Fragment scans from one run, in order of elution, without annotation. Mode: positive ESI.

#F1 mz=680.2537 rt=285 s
337.102	60
338.106	12
365.133	100
366.136	26
367.142	4

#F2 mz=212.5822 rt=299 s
77.033	16
97.989	11
105.029	100
106.031	5
115.966	5
134.008	11
135.080	5
135.113	8
149.057	21
152.040	5
169.985	5
178.985	4
181.031	6
190.949	6
199.044	6
199.071	4
200.043	10
201.040	16
209.041	6

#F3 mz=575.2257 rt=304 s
233.075	13
261.105	22
262.112	10
263.119	6
263.158	15
265.118	5
265.142	7
337.101	86
338.112	9
342.794	5
345.088	6
357.201	7
362.042	7
365.133	100
366.135	20
367.142	8
367.225	6
375.112	6
378.078	6
397.363	6
457.051	8
518.392	6

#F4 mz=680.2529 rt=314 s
337.103	48
338.106	8
365.134	100
366.137	25

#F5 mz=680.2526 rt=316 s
337.103	53
338.106	9
365.134	100
366.136	20

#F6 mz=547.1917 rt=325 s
233.075	22
337.101	100
337.208	5
338.105	14

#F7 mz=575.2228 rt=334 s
181.021	6
205.075	6
233.078	13
259.097	4
261.107	38
262.116	8
263.167	4
278.942	4
317.192	6
337.103	79
338.105	11
349.975	8
365.133	100
366.137	19
393.069	9
393.785	5
418.089	7
481.720	7
511.160	4

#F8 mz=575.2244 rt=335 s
142.944	7
218.885	8
233.076	8
261.113	24
262.109	7
265.144	6
267.049	8
287.106	5
334.059	5
337.100	86
338.101	19
350.008	5
365.133	100
366.131	14
367.142	11
373.924	6
380.259	5
386.963	5
403.851	7
451.040	6
457.806	6
475.058	5

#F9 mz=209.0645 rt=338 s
105.029	100
108.924	6
135.002	5
147.035	6
148.083	7
149.057	13
152.007	7
161.081	5
165.111	6
165.988	6
173.012	7
179.105	12
199.041	35
200.045	6
205.148	5

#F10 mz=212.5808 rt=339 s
71.954	11
76.920	6
95.046	9
105.029	100
113.998	8
115.996	18
123.076	10
149.055	43
152.024	6
158.081	7
160.997	6
179.015	8
199.041	10
200.039	11
201.039	8
203.055	9
209.078	5

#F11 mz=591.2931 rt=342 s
125.027	4
149.071	5
277.136	5
277.175	100
278.177	15
337.100	51
338.104	11

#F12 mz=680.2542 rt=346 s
337.102	53
338.105	10
365.134	100
366.138	27

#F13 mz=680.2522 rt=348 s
337.102	44
338.104	8
365.134	100
366.135	19

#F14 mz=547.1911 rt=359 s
233.072	12
234.080	4
337.102	100
338.104	12

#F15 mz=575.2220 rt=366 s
163.098	6
163.139	5
233.075	10
240.207	5
243.095	5
257.066	5
261.103	36
262.107	7
263.167	5
309.999	5
337.104	100
338.108	23
341.231	5
365.134	91
366.135	15
367.145	7
393.036	4
433.131	7
436.091	5
441.125	5
457.046	5
473.971	5

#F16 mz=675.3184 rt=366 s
149.056	4
163.071	12
337.101	42
338.104	5
365.133	100
366.137	4
437.194	7

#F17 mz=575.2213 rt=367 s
164.916	10
228.098	7
228.132	7
233.073	13
234.076	8
261.107	40
262.112	11
282.876	6
288.918	8
335.200	7
337.104	91
338.102	20
339.130	7
354.088	7
365.133	100
366.141	39
371.069	6
386.182	7
393.208	6
403.954	8
423.651	7
459.225	6

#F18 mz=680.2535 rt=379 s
337.103	47
338.108	12
365.133	100
366.137	21

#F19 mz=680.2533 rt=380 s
337.103	50
338.104	11
365.133	100
366.138	22

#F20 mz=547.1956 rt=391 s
233.069	14
337.102	100
338.105	21

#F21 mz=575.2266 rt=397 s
133.078	7
149.057	9
159.122	6
233.075	11
261.105	30
319.357	7
320.908	6
328.834	7
337.102	97
338.105	23
339.120	12
365.132	100
366.134	21
367.158	8
377.107	8
396.998	6
398.850	7
400.778	11
407.022	6
436.866	6
450.984	8
494.905	7

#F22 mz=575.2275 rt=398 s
233.074	5
243.105	9
261.107	26
262.113	6
263.153	7
283.144	7
285.072	6
300.884	5
314.171	5
336.856	7
337.103	100
338.100	18
365.133	75
366.136	25
369.014	6
383.141	6
392.086	8
393.052	5
407.053	6
457.056	5
490.758	5
518.757	5

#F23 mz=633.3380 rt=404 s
159.096	7
199.042	6
202.105	5
233.107	5
259.163	6
269.701	5
284.136	8
288.904	5
319.220	100
320.221	20
321.205	5
337.108	18
365.129	19
422.958	7
435.798	6
436.880	5
448.790	5
472.975	5
473.289	8
490.791	5
555.799	5
575.094	5

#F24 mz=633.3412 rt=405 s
161.011	6
175.074	4
260.104	5
276.234	4
291.185	4
319.155	6
319.222	100
320.230	19
329.925	5
335.180	5
336.922	4
337.104	37
338.103	7
339.102	4
344.130	4
365.135	11
436.813	5
449.172	6
492.027	4
510.173	5
516.808	4
533.885	6

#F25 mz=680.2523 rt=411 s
337.101	53
338.107	10
365.134	100
366.137	22

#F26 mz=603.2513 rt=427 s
160.050	7
213.005	7
261.110	21
273.177	10
289.111	9
291.223	8
300.199	7
306.859	7
318.849	7
319.137	9
324.871	6
337.099	100
338.105	15
339.121	7
339.243	6
365.131	47
403.920	7
405.184	8
431.013	11
465.212	6
481.252	11
558.974	6

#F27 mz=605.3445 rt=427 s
261.106	8
291.225	20
337.102	100
338.105	21
365.131	15

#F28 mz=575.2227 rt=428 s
97.099	10
166.917	8
177.100	6
233.069	7
259.086	6
261.107	58
262.086	6
291.240	6
294.924	7
302.052	6
307.220	6
321.102	7
336.849	6
337.102	100
365.134	91
366.139	27
384.095	8
417.030	8
427.110	9
451.860	8
508.150	7
560.059	6

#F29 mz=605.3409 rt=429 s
291.226	17
292.232	5
337.101	100
338.104	16
339.106	6
365.136	8

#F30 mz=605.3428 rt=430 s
164.911	6
291.228	11
337.103	100
338.105	21
339.101	7
365.134	16

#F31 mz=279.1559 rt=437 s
95.083	5
121.024	24
149.019	100
150.024	17
167.032	9

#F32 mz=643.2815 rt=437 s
149.056	8
325.197	7
333.246	4
336.850	4
365.132	100
365.999	4
366.133	17
367.141	11
615.088	4

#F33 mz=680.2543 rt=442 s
337.102	45
338.105	9
365.133	100
366.136	24

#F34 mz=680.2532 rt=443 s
337.102	42
338.105	11
365.133	100
366.137	26

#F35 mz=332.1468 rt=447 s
105.030	71
106.031	11
149.056	100
150.059	15

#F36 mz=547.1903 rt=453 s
164.923	4
233.072	11
337.104	100
338.106	30
339.104	4

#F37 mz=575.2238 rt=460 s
133.082	7
232.901	5
261.108	39
263.159	5
291.018	7
316.958	5
317.012	5
337.098	77
338.106	21
338.151	6
339.114	13
365.133	100
365.373	5
366.133	24
367.999	5
393.047	7
394.839	10
415.885	5
439.020	5
445.097	6
448.779	5
484.778	8

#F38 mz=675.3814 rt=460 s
337.102	42
338.107	5
361.273	13
365.134	100

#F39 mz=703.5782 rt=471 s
163.074	6
184.071	27
185.079	5
337.104	14
365.133	100
386.267	5
407.052	4
431.818	4
635.704	5

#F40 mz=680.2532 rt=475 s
337.102	46
338.106	7
365.134	100
366.137	22

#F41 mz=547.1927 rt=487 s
123.115	5
233.077	18
234.083	4
241.001	5
337.104	100
337.353	4
338.107	23
339.113	6

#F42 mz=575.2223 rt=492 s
107.966	11
149.056	10
164.915	7
233.073	8
246.941	7
261.105	44
262.106	12
300.828	11
321.892	7
337.103	100
337.161	7
338.100	17
339.109	18
340.804	7
350.821	8
357.250	11
365.134	67
366.133	20
367.126	7
378.089	8
404.840	7
407.054	7

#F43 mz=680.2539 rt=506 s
337.103	48
338.104	13
365.133	100
366.138	21

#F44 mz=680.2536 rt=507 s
337.103	49
338.107	11
365.133	100
366.136	21

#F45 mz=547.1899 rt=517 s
164.918	6
208.057	4
233.078	11
337.102	100
338.105	20
339.110	4
352.847	5

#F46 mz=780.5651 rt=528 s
99.076	12
115.070	8
117.085	28
118.088	10
157.118	8
175.127	8
176.130	14
184.071	100
186.119	13
213.155	9
215.144	8
253.845	11
354.929	14
485.839	8
505.342	12
538.755	8
609.927	9
620.718	8
621.407	9
642.664	9
739.490	10
748.490	8

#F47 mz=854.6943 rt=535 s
90.976	6
115.100	8
133.081	7
184.069	100
185.079	8
214.131	7
224.871	7
253.191	8
283.017	12
291.001	7
322.956	7
337.110	12
394.923	7
437.248	8
488.270	8
509.273	7
564.365	7
575.508	16
579.543	8
583.086	7
690.648	7
854.692	19

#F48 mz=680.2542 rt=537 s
337.102	48
338.105	7
365.133	100
366.137	23

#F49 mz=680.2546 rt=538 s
337.102	46
338.106	8
365.134	100
366.137	21

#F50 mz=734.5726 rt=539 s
124.995	13
137.126	9
172.117	11
184.071	100
185.069	16
190.016	7
216.929	9
229.195	7
284.814	8
310.837	9
337.097	8
338.128	8
340.282	8
348.980	10
358.841	7
365.116	8
411.355	7
415.850	7
419.303	9
488.717	7
591.563	7
617.571	8

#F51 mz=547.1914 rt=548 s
106.944	4
164.901	4
233.074	14
304.928	4
337.102	100
338.107	14
367.136	6

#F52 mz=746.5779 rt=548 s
97.100	11
184.070	100
186.081	9
204.149	8
216.174	10
231.072	7
295.156	7
306.864	9
308.305	11
334.313	7
337.099	11
350.940	10
351.184	13
361.275	7
365.128	7
375.197	8
398.371	10
427.398	8
429.246	11
567.789	7
605.544	21
708.226	8

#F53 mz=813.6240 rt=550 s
146.981	8
175.128	8
184.069	100
185.080	8
205.194	8
226.950	6
304.925	6
329.936	7
337.093	13
369.338	6
377.325	6
377.394	6
445.232	7
621.450	7
679.463	9
698.466	6
729.576	6
750.536	12
761.945	7
810.786	6
811.497	7
813.618	7

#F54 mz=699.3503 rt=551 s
117.052	6
117.086	5
163.069	8
184.881	9
320.878	6
326.776	5
327.846	6
328.263	6
337.105	100
337.267	14
338.101	15
338.203	6
339.106	8
343.159	7
344.140	5
365.142	7
381.102	8
412.201	6
422.007	6
559.511	6
560.344	6
657.347	6

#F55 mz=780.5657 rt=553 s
117.086	29
157.120	25
175.131	45
184.069	100
185.071	16
233.169	26
233.194	11
251.031	11
279.204	11
302.199	13
310.896	11
337.104	26
349.258	11
416.799	14
447.291	22
505.335	17
563.390	11
611.916	15
621.414	19
679.459	20
737.495	13
780.573	24

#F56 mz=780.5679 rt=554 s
101.096	11
115.068	15
117.088	20
136.114	9
157.123	10
175.130	41
184.070	100
231.159	17
233.173	25
291.220	14
337.112	22
350.251	10
368.267	15
381.934	12
389.765	13
425.318	11
447.292	17
498.017	9
543.374	10
564.388	10
621.413	12
679.443	20

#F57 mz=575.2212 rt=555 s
157.005	6
167.082	10
177.069	6
180.103	11
182.930	8
190.120	7
244.103	6
259.097	9
261.107	59
262.108	11
264.846	8
266.979	8
306.852	5
322.840	6
337.103	100
338.105	29
356.853	5
365.135	53
366.133	16
413.367	9
452.970	6
573.365	6

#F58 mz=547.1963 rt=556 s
120.984	5
135.112	4
198.964	5
233.080	11
283.267	12
337.101	100
338.109	12
339.116	6
544.372	4

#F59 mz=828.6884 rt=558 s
124.997	8
137.136	9
146.976	15
175.088	7
184.070	100
200.154	7
209.152	7
309.273	19
310.827	8
337.102	19
338.102	6
390.929	7
399.382	8
480.424	7
505.397	7
579.620	10
639.360	8
672.603	7
690.581	7
727.815	9
758.889	8
808.733	8

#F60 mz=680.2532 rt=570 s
337.102	43
338.106	7
365.134	100
366.136	23

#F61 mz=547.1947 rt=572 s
181.081	5
231.093	4
233.079	19
284.266	6
337.101	100
338.108	7

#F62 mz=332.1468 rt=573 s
105.029	100
106.034	8
149.055	91
150.057	14

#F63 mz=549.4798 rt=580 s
133.081	7
182.897	6
207.155	8
233.038	10
233.084	15
248.105	5
251.055	9
275.140	6
284.266	8
310.274	5
337.101	100
338.102	33
344.810	6
427.011	7
547.304	6
547.346	5
547.440	5
549.482	23

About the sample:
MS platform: maXis
Study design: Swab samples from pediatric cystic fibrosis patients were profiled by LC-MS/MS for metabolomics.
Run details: run type: blank; method: maXis LC-MS/MS
Title: Pediatric CF samples
